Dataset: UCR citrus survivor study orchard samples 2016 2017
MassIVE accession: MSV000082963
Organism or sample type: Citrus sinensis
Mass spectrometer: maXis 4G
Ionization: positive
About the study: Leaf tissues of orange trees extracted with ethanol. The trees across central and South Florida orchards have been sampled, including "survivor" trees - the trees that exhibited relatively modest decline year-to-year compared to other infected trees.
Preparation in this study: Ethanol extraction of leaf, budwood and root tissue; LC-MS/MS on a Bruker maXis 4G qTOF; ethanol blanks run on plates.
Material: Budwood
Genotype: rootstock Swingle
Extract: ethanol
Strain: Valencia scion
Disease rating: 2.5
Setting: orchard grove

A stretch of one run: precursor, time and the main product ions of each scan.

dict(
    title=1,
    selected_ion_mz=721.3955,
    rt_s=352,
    mz_array=np.array([89.059,90.980,107.084,130.067,152.147,164.143,172.066,177.111,188.115,193.144,207.148,217.135,220.208,236.106,266.112,281.173,388.809,393.168,608.319,693.410,694.044,721.395]),
    intensity_array=np.array([13,10,9,8,17,9,8,14,9,9,8,9,12,8,9,9,8,8,12,16,9,100])
)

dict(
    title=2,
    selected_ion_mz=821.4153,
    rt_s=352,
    mz_array=np.array([85.027,127.039,135.004,145.046,159.063,159.092,161.131,177.123,261.208,262.226,267.111,317.055,331.157,335.261,336.257,461.284,465.964,479.299,497.303,514.971,800.149,821.417]),
    intensity_array=np.array([7,9,5,9,5,6,5,5,6,7,5,8,5,26,6,6,5,14,11,5,5,100])
)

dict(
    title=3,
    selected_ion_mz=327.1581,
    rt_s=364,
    mz_array=np.array([121.928,135.050,194.099,229.054,231.082,239.068,240.079,241.051,242.060,268.072,269.081,271.099,272.101,285.118,295.115,296.068,297.111,311.056,313.075,314.080,325.278,327.156]),
    intensity_array=np.array([7,7,7,12,7,27,7,15,10,50,12,29,7,16,7,37,22,8,7,33,7,100])
)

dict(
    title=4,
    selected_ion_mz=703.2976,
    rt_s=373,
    mz_array=np.array([446.192,497.178,498.184,515.188,537.309,556.202,573.197,573.229,629.221,631.239,657.260,658.267,659.270,660.270,674.295,675.253,676.254,686.286,699.353,700.365,701.361,703.299]),
    intensity_array=np.array([2,10,6,3,6,5,3,2,3,3,8,10,4,2,3,3,3,4,20,35,11,100])
)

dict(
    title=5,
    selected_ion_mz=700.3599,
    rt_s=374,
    mz_array=np.array([156.034,358.164,358.665,365.108,469.154,483.167,497.185,498.186,515.202,537.303,538.304,541.180,556.194,557.192,629.225,631.235,657.255,658.262,659.257,685.282,696.851,700.361]),
    intensity_array=np.array([4,5,4,5,4,5,5,5,4,31,15,4,4,5,4,4,7,14,6,3,5,100])
)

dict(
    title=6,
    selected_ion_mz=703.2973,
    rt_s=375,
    mz_array=np.array([469.152,483.168,484.167,497.178,498.186,537.297,538.320,556.192,557.206,630.223,631.224,632.243,657.250,658.258,659.264,660.257,685.291,686.294,699.359,700.358,701.362,703.299]),
    intensity_array=np.array([3,4,3,8,8,4,4,4,3,2,3,2,9,6,8,5,4,4,18,49,13,100])
)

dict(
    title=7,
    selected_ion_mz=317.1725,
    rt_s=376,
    mz_array=np.array([81.060,107.966,136.010,149.060,150.069,163.148,165.029,205.076,210.063,218.161,256.968,258.054,264.110,274.941,279.055,289.060,293.947,295.969,310.978,315.182,317.172]),
    intensity_array=np.array([3,3,1,24,5,2,3,2,2,2,2,1,1,3,2,3,3,3,3,2,100])
)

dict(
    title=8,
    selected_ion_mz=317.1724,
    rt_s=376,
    mz_array=np.array([95.084,97.100,105.031,149.059,150.064,151.061,226.929,227.033,230.089,232.888,248.955,254.921,281.254,285.897,296.911,297.182,307.112,307.977,315.067,315.146,317.173]),
    intensity_array=np.array([2,1,2,23,5,3,1,1,2,2,2,1,1,1,2,1,2,1,1,2,100])
)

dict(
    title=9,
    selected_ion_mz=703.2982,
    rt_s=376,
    mz_array=np.array([469.151,483.162,486.176,496.190,497.182,498.188,515.196,542.179,556.204,557.206,629.224,630.225,657.264,658.264,659.264,660.271,685.280,686.295,699.360,700.361,701.366,703.299]),
    intensity_array=np.array([4,7,4,3,10,6,3,5,3,3,3,3,9,12,8,4,6,4,8,22,6,100])
)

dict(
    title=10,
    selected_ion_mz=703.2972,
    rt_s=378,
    mz_array=np.array([140.068,400.175,426.072,441.137,442.132,444.192,471.165,484.174,487.198,497.187,498.181,499.173,528.169,558.200,573.199,614.718,657.263,658.257,659.236,660.289,700.350,703.299]),
    intensity_array=np.array([8,5,5,5,6,6,6,10,6,8,7,5,5,5,5,5,17,6,5,8,8,100])
)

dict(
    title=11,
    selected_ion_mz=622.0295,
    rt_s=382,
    mz_array=np.array([126.006,183.958,195.910,246.919,270.990,286.973,289.122,289.945,294.926,305.080,325.165,364.202,393.131,393.971,455.990,457.125,479.995,504.800,540.012,554.928,604.019,622.026]),
    intensity_array=np.array([5,5,5,7,6,5,5,6,7,6,5,5,5,7,6,5,6,6,11,6,5,100])
)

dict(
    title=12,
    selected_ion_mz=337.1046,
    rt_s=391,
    mz_array=np.array([82.942,95.084,125.021,131.074,144.004,153.131,164.965,169.120,199.009,214.873,217.123,253.026,265.886,294.174,300.881,306.886,310.911,313.058,319.279,335.222,335.259,337.108]),
    intensity_array=np.array([2,3,3,2,2,2,2,2,2,2,2,3,3,2,2,2,2,3,2,14,5,100])
)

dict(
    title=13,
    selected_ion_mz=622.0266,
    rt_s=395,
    mz_array=np.array([81.067,187.092,221.194,248.913,265.012,280.140,283.020,284.030,285.024,302.020,337.270,338.272,352.953,365.137,381.983,393.966,413.980,458.244,540.014,619.286,620.279,622.028]),
    intensity_array=np.array([9,5,5,7,11,6,62,9,8,5,24,11,7,7,6,8,9,6,9,79,20,100])
)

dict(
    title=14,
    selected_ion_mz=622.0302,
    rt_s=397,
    mz_array=np.array([125.998,158.105,228.975,245.935,252.846,266.882,268.163,283.000,298.980,324.107,329.959,337.024,337.104,372.955,385.047,425.177,426.183,540.002,555.780,619.286,620.302,622.031]),
    intensity_array=np.array([5,6,5,4,5,5,4,4,6,7,5,4,5,4,4,10,4,9,6,13,5,100])
)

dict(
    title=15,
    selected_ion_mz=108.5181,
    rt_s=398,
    mz_array=np.array([78.001,87.006,87.115,90.946,96.010,105.014]),
    intensity_array=np.array([4,100,4,4,32,10])
)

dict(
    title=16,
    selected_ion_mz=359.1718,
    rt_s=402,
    mz_array=np.array([131.004,146.030,150.025,162.062,163.075,163.146,178.081,203.021,209.129,228.068,231.088,237.071,237.908,261.026,268.943,278.161,307.065,311.067,324.085,337.222,357.084,359.173]),
    intensity_array=np.array([8,8,9,7,12,9,9,9,9,9,7,9,7,7,16,8,6,8,9,9,8,100])
)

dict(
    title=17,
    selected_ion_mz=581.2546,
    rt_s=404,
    mz_array=np.array([110.031,133.100,153.058,203.185,250.112,259.093,272.995,317.063,320.817,320.963,337.102,345.098,350.142,356.151,395.156,413.177,424.871,453.032,497.523,521.095,545.903,581.252]),
    intensity_array=np.array([4,4,5,4,4,4,5,4,4,4,18,6,4,4,7,3,4,4,4,4,4,100])
)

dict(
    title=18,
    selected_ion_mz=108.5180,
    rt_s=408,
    mz_array=np.array([86.795,87.004,96.012,97.513,98.513,108.519]),
    intensity_array=np.array([5,20,28,5,100,9])
)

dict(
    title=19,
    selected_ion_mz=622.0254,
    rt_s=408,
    mz_array=np.array([138.062,188.187,208.963,245.923,247.930,267.867,281.027,309.950,393.971,475.209,475.996,477.982,514.979,531.053,540.007,546.123,560.031,565.969,575.730,595.027,619.289,622.032]),
    intensity_array=np.array([6,6,6,6,9,6,6,7,12,8,9,9,6,9,11,6,5,8,6,5,6,100])
)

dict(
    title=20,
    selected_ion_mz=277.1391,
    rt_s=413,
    mz_array=np.array([80.949,85.019,105.046,121.103,125.016,126.029,130.999,135.120,136.042,147.014,149.010,156.038,159.002,160.991,167.025,172.949,203.024,216.129,217.038,221.113,250.108,277.140]),
    intensity_array=np.array([6,7,7,7,8,8,9,7,7,12,27,62,10,7,6,7,18,10,9,14,8,100])
)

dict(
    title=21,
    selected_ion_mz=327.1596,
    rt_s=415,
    mz_array=np.array([79.057,159.085,169.122,171.137,183.081,185.058,187.037,211.062,214.061,237.095,239.071,259.093,260.098,260.924,268.063,271.095,285.281,286.118,297.114,307.211,325.270,327.156]),
    intensity_array=np.array([10,7,10,7,12,6,9,6,6,9,32,15,9,13,7,25,7,9,11,9,9,100])
)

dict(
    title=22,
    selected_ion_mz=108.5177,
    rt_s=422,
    mz_array=np.array([86.977,87.008,95.970,98.014]),
    intensity_array=np.array([94,100,52,97])
)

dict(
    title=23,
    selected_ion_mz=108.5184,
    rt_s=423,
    mz_array=np.array([87.006,95.012,96.007,105.011]),
    intensity_array=np.array([41,55,100,55])
)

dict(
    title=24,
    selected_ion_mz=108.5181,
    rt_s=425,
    mz_array=np.array([87.003,95.013,96.013]),
    intensity_array=np.array([67,83,100])
)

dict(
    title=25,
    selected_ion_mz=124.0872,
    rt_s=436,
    mz_array=np.array([94.065,124.088]),
    intensity_array=np.array([5,100])
)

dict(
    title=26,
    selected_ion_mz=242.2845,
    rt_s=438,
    mz_array=np.array([113.136,115.059,189.050,198.988,201.057,203.073,208.104,214.089,242.282]),
    intensity_array=np.array([6,12,10,6,10,8,6,7,100])
)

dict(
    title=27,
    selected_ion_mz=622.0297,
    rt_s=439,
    mz_array=np.array([85.028,186.932,191.020,268.058,289.948,298.849,307.004,393.964,401.212,409.096,416.941,420.780,432.091,488.170,519.504,519.962,540.013,541.127,577.148,594.015,613.429,622.031]),
    intensity_array=np.array([6,6,6,5,8,6,6,10,18,7,5,5,5,6,5,5,6,7,5,8,6,100])
)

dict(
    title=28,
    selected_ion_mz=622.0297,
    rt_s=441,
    mz_array=np.array([80.949,248.076,252.130,269.943,278.939,281.035,285.959,287.944,288.935,289.932,294.887,311.008,343.917,370.900,475.991,521.036,540.003,557.926,573.139,596.812,619.365,622.028]),
    intensity_array=np.array([6,7,5,13,6,5,6,5,5,5,5,6,7,7,8,7,5,6,6,5,7,100])
)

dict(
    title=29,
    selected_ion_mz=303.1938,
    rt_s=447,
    mz_array=np.array([90.977,93.068,131.046,170.911,171.074,196.893,220.994,228.032,229.082,235.064,238.138,239.223,245.112,248.096,258.926,259.092,269.230,284.167,299.267,301.097,301.184,303.193]),
    intensity_array=np.array([14,11,5,7,6,8,5,6,6,5,7,8,5,6,8,7,7,7,7,8,5,100])
)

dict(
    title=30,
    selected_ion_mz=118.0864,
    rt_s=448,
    mz_array=np.array([106.979,118.087]),
    intensity_array=np.array([7,100])
)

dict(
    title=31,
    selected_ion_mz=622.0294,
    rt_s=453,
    mz_array=np.array([148.969,188.922,245.939,247.935,251.941,267.939,269.998,313.131,329.956,349.954,377.057,396.007,428.993,464.785,477.988,482.033,539.994,558.012,581.154,591.227,609.923,622.028]),
    intensity_array=np.array([8,9,12,13,9,11,7,8,11,9,8,8,14,8,12,7,15,15,9,12,12,100])
)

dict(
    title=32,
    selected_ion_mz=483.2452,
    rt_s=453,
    mz_array=np.array([101.082,104.102,173.148,226.954,230.029,247.059,259.097,268.869,276.996,291.970,313.273,357.251,366.852,390.725,437.186,441.109,451.521,457.928,462.262,477.111,480.301,483.246]),
    intensity_array=np.array([18,12,15,10,12,15,11,11,10,11,91,11,10,15,14,11,19,12,12,11,12,100])
)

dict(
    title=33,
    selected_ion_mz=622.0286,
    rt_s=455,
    mz_array=np.array([141.070,162.998,217.125,245.933,246.923,247.945,300.981,331.953,377.053,378.048,385.230,406.844,412.701,442.897,477.990,482.137,501.748,533.714,539.908,558.009,562.934,622.029]),
    intensity_array=np.array([4,4,3,11,6,5,4,3,4,5,5,4,3,4,4,4,4,4,5,6,4,100])
)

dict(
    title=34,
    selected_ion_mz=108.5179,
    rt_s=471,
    mz_array=np.array([87.005,95.987,96.006,97.031,98.011,103.912,105.029]),
    intensity_array=np.array([100,24,31,20,23,16,9])
)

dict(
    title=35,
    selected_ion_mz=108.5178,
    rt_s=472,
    mz_array=np.array([86.990,87.006,95.013,96.009,98.015,98.059]),
    intensity_array=np.array([50,44,90,100,34,29])
)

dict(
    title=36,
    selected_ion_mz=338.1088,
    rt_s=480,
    mz_array=np.array([79.054,81.068,83.087,95.085,98.983,111.083,165.156,207.181,217.073,241.015,246.948,259.089,272.855,289.988,293.872,306.927,308.012,318.040,320.236,323.171,328.119,336.323]),
    intensity_array=np.array([39,29,48,51,100,38,17,38,26,29,28,33,28,30,28,23,43,51,30,25,38,25])
)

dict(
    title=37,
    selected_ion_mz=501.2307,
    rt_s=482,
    mz_array=np.array([90.980,136.935,151.035,154.942,164.962,182.974,200.982,218.993,229.980,239.004,240.101,255.999,257.008,337.200,340.188,430.993,431.190,435.206,445.203,459.797,473.191,501.228]),
    intensity_array=np.array([9,9,10,16,17,36,29,43,8,17,8,8,34,47,16,9,11,9,9,9,29,100])
)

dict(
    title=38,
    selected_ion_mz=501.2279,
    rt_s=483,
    mz_array=np.array([182.978,189.049,196.950,200.981,218.993,239.012,253.132,257.017,275.018,319.152,336.208,337.203,338.152,355.220,355.233,385.859,441.131,445.192,452.686,473.203,474.209,501.227]),
    intensity_array=np.array([12,11,12,22,51,21,11,15,21,11,15,53,11,15,15,10,11,13,10,11,19,100])
)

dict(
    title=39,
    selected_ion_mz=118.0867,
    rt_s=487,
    mz_array=np.array([116.968,117.044,117.984,118.087,118.119]),
    intensity_array=np.array([15,5,11,100,7])
)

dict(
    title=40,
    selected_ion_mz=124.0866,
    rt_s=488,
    mz_array=np.array([116.974,124.087]),
    intensity_array=np.array([16,100])
)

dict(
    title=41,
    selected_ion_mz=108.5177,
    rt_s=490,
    mz_array=np.array([87.004,96.007,99.928]),
    intensity_array=np.array([100,32,14])
)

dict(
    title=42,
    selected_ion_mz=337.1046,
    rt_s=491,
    mz_array=np.array([109.102,121.095,123.107,146.987,163.145,182.038,200.044,200.979,225.045,225.185,239.933,240.983,272.887,280.067,291.101,296.011,308.132,311.188,315.014,320.268,335.256,337.106]),
    intensity_array=np.array([5,7,4,6,6,5,5,4,5,5,6,4,6,4,6,7,5,6,5,5,7,100])
)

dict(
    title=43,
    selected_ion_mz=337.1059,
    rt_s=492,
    mz_array=np.array([81.072,94.066,113.049,119.079,136.932,175.146,194.942,203.183,220.854,255.138,278.895,284.060,286.916,290.910,296.340,302.255,311.042,311.801,319.080,325.099,325.873,337.106]),
    intensity_array=np.array([4,6,6,7,4,5,4,6,8,5,6,5,5,7,5,4,4,4,5,6,5,100])
)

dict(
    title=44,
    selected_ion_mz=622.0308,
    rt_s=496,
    mz_array=np.array([200.980,241.072,247.947,289.912,291.937,304.865,332.939,336.175,365.126,368.900,375.268,415.984,524.154,540.008,555.082,575.114,584.030,600.617,619.415,619.466,620.448,622.032]),
    intensity_array=np.array([6,6,6,8,9,7,6,6,8,8,10,7,7,8,6,6,8,6,6,7,6,100])
)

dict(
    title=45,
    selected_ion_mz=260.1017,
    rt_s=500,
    mz_array=np.array([81.061,147.116,159.048,161.067,173.056,183.173,189.024,189.059,201.179,203.075,205.051,206.055,215.034,217.056,217.094,227.071,229.050,231.097,232.100,241.218,244.071,260.099]),
    intensity_array=np.array([13,12,12,26,15,40,13,16,20,16,61,23,17,27,32,39,80,30,14,17,60,100])
)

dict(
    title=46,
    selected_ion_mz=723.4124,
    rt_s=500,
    mz_array=np.array([120.082,137.130,180.178,222.223,223.077,223.226,236.106,242.120,243.148,267.242,277.231,282.112,283.117,293.133,309.130,369.293,417.190,571.249,587.288,599.498,610.327,723.413]),
    intensity_array=np.array([10,4,3,70,3,12,4,4,3,7,6,4,3,5,3,4,3,4,3,4,4,100])
)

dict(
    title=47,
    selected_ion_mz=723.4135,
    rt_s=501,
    mz_array=np.array([120.082,146.069,222.222,223.223,224.233,256.205,267.242,277.226,282.110,369.283,395.263,417.179,418.181,429.183,502.198,570.270,571.263,599.505,610.343,611.326,696.418,723.411]),
    intensity_array=np.array([24,3,89,9,4,4,8,10,7,9,8,9,7,4,5,10,4,3,5,5,5,100])
)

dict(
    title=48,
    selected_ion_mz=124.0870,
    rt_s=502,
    mz_array=np.array([116.965,124.086]),
    intensity_array=np.array([4,100])
)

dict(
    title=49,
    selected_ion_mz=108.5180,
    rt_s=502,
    mz_array=np.array([78.003,86.008,87.002,96.010,98.013]),
    intensity_array=np.array([27,32,100,30,22])
)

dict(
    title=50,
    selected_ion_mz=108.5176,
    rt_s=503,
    mz_array=np.array([86.972,87.005,96.008,98.014]),
    intensity_array=np.array([40,100,35,50])
)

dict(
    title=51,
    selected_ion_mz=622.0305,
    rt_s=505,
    mz_array=np.array([157.130,187.001,236.920,245.062,246.919,250.980,274.932,283.891,350.943,360.251,362.184,381.136,393.982,455.991,474.654,475.984,540.008,547.246,566.247,612.223,619.446,622.029]),
    intensity_array=np.array([10,7,8,7,11,8,11,8,7,7,10,8,8,17,7,12,35,9,7,7,15,100])
)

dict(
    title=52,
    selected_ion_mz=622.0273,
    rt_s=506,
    mz_array=np.array([162.965,165.056,175.016,188.107,211.970,266.927,297.241,313.936,351.963,376.942,395.398,413.952,428.848,455.885,475.985,477.988,478.980,540.000,559.643,619.442,620.433,622.030]),
    intensity_array=np.array([7,6,6,7,6,6,16,6,9,7,10,6,6,6,6,7,6,11,11,24,7,100])
)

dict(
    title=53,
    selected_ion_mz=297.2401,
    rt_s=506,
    mz_array=np.array([113.071,176.943,184.893,212.069,214.085,214.917,227.945,230.960,245.221,251.917,253.158,261.220,277.153,292.991,295.322,297.241]),
    intensity_array=np.array([7,9,9,12,11,8,7,8,8,7,9,7,8,7,7,100])
)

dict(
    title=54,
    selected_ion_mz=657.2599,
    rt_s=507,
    mz_array=np.array([439.137,441.196,442.199,453.155,467.177,468.173,469.185,470.185,481.151,482.157,496.176,497.177,569.237,570.235,571.243,597.235,598.244,599.242,600.231,629.256,630.261,657.259]),
    intensity_array=np.array([9,10,7,6,12,13,8,5,13,7,13,5,17,7,9,70,34,14,10,7,6,100])
)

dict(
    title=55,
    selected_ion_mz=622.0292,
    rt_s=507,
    mz_array=np.array([205.050,227.991,325.102,325.978,341.238,363.146,391.123,391.968,393.972,394.001,398.900,467.077,486.154,494.029,504.490,539.992,540.014,601.039,605.037,619.457,620.447,622.035]),
    intensity_array=np.array([8,7,7,9,8,9,7,7,7,14,7,7,7,8,7,10,8,7,11,9,14,100])
)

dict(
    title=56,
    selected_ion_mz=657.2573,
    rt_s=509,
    mz_array=np.array([441.201,442.194,453.144,453.202,467.170,468.174,470.177,471.180,495.150,496.166,497.185,499.174,569.235,570.240,597.233,598.240,599.234,600.236,601.259,629.263,654.292,657.256]),
    intensity_array=np.array([12,5,4,3,7,6,4,4,4,5,3,4,15,10,78,20,14,3,5,6,5,100])
)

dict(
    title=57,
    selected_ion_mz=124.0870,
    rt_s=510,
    mz_array=np.array([115.964,124.088]),
    intensity_array=np.array([9,100])
)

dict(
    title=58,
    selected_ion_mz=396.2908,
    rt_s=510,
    mz_array=np.array([79.055,105.045,114.089,119.084,121.063,122.068,133.099,138.093,149.126,161.128,165.132,175.153,217.197,234.942,259.172,331.036,331.060,347.083,351.067,353.310,377.324,396.286]),
    intensity_array=np.array([8,7,6,10,22,7,10,34,7,8,7,9,28,8,7,7,8,7,10,9,7,100])
)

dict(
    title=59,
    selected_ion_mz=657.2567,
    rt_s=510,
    mz_array=np.array([89.064,221.155,331.208,467.180,470.185,478.181,495.167,510.793,512.204,569.222,570.240,591.262,594.286,597.234,598.232,598.687,599.002,599.236,600.224,607.201,619.027,657.263]),
    intensity_array=np.array([11,10,13,30,16,10,21,12,14,27,14,11,14,100,42,13,11,16,14,10,11,62])
)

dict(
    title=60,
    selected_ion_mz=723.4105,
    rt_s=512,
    mz_array=np.array([120.083,135.115,137.088,137.132,152.145,222.221,223.227,224.231,256.221,267.243,277.132,277.226,369.291,417.181,445.263,502.200,595.474,599.500,600.513,695.409,721.487,723.412]),
    intensity_array=np.array([19,3,2,6,3,52,11,4,2,9,3,6,3,3,3,4,4,4,3,5,5,100])
)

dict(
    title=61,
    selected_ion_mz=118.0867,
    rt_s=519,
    mz_array=np.array([94.013,118.088]),
    intensity_array=np.array([5,100])
)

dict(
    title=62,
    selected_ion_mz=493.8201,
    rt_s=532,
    mz_array=np.array([140.071,174.988,224.098,225.146,235.154,237.149,281.160,281.694,290.697,310.206,319.709,332.678,366.739,394.768,428.268,443.285,451.340,456.518,478.394,480.705,487.850,493.822]),
    intensity_array=np.array([3,2,2,3,2,3,3,3,2,5,2,2,3,2,3,3,4,3,3,3,4,100])
)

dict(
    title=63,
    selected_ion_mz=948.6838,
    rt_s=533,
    mz_array=np.array([171.113,185.163,199.185,213.165,227.172,284.203,295.234,340.258,369.291,377.261,383.268,397.283,496.349,510.362,609.432,610.440,623.435,722.521,723.514,835.598,836.604,948.681]),
    intensity_array=np.array([10,10,10,19,29,9,9,14,12,11,9,18,19,12,13,9,9,29,17,15,12,100])
)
